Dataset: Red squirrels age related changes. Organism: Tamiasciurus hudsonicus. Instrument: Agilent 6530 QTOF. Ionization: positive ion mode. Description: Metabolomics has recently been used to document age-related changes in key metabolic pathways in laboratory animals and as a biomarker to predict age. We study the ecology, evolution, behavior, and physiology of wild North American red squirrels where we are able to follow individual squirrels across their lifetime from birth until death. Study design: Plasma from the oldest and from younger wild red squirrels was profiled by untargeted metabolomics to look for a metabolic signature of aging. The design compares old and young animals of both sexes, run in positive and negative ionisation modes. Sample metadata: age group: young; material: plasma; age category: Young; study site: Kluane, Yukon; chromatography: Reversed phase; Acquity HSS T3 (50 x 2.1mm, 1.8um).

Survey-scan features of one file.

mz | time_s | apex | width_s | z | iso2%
984.758 | 1434 | 2.3e3 | 3 | 1 | -
848.558 | 1435 | 1.3e4 | 3 | 2 | -
566.875 | 1435 | 1.2e4 | 4 | - | -
575.362 | 1435 | 9.1e3 | 3 | 2 | -
776.526 | 1435 | 6.3e3 | 5 | - | -
850.556 | 1435 | 6.0e3 | 4 | 2 | -
434.142 | 1435 | 5.7e3 | 3 | - | -
688.330 | 1435 | 5.2e3 | 3 | - | -
576.859 | 1435 | 4.5e3 | 4 | 1 | -
847.561 | 1435 | 4.2e3 | 3 | - | -
574.368 | 1435 | 3.6e3 | 3 | - | -
642.324 | 1435 | 2.4e3 | 4 | - | -
903.150 | 1435 | 2.4e3 | 3 | - | -
948.144 | 1436 | 2.6e3 | 2 | 2 | -
927.141 | 1436 | 2.5e3 | 2 | 2 | -
949.643 | 1436 | 2.3e3 | 3 | 2 | -
894.655 | 1436 | 2.3e3 | 3 | 2 | -
567.868 | 1436 | 6.3e3 | 6 | 2 | -
940.150 | 1436 | 4.4e3 | 3 | 2 | -
924.138 | 1436 | 3.4e3 | 4 | 2 | -
537.417 | 1436 | 3.3e3 | 6 | - | -
672.336 | 1437 | 9.2e3 | 5 | 1 | -
915.144 | 1437 | 7.1e3 | 4 | 2 | -
916.521 | 1437 | 4.4e3 | 3 | 1 | -
916.636 | 1437 | 4.2e3 | 4 | - | -
562.451 | 1437 | 4.2e3 | 7 | 1 | -
559.372 | 1438 | 1.3e4 | 3 | 2 | -
314.682 | 1438 | 1.1e4 | 5 | 2 | -
626.329 | 1438 | 6.8e3 | 7 | - | -
315.679 | 1438 | 6.0e3 | 5 | 2 | -
305.696 | 1438 | 5.9e3 | 5 | 2 | -
327.193 | 1438 | 2.5e3 | 3 | - | -
633.334 | 1438 | 1.5e4 | 5 | 1 | 51
615.361 | 1438 | 1.3e4 | 4 | 1 | 15
631.342 | 1438 | 6.6e3 | 5 | 1 | -
700.573 | 1438 | 4.6e3 | 4 | - | -
621.371 | 1438 | 4.0e3 | 5 | - | -
386.123 | 1438 | 3.7e3 | 7 | - | -
649.945 | 1438 | 3.2e3 | 3 | 2 | -
637.356 | 1438 | 3.0e3 | 6 | - | -
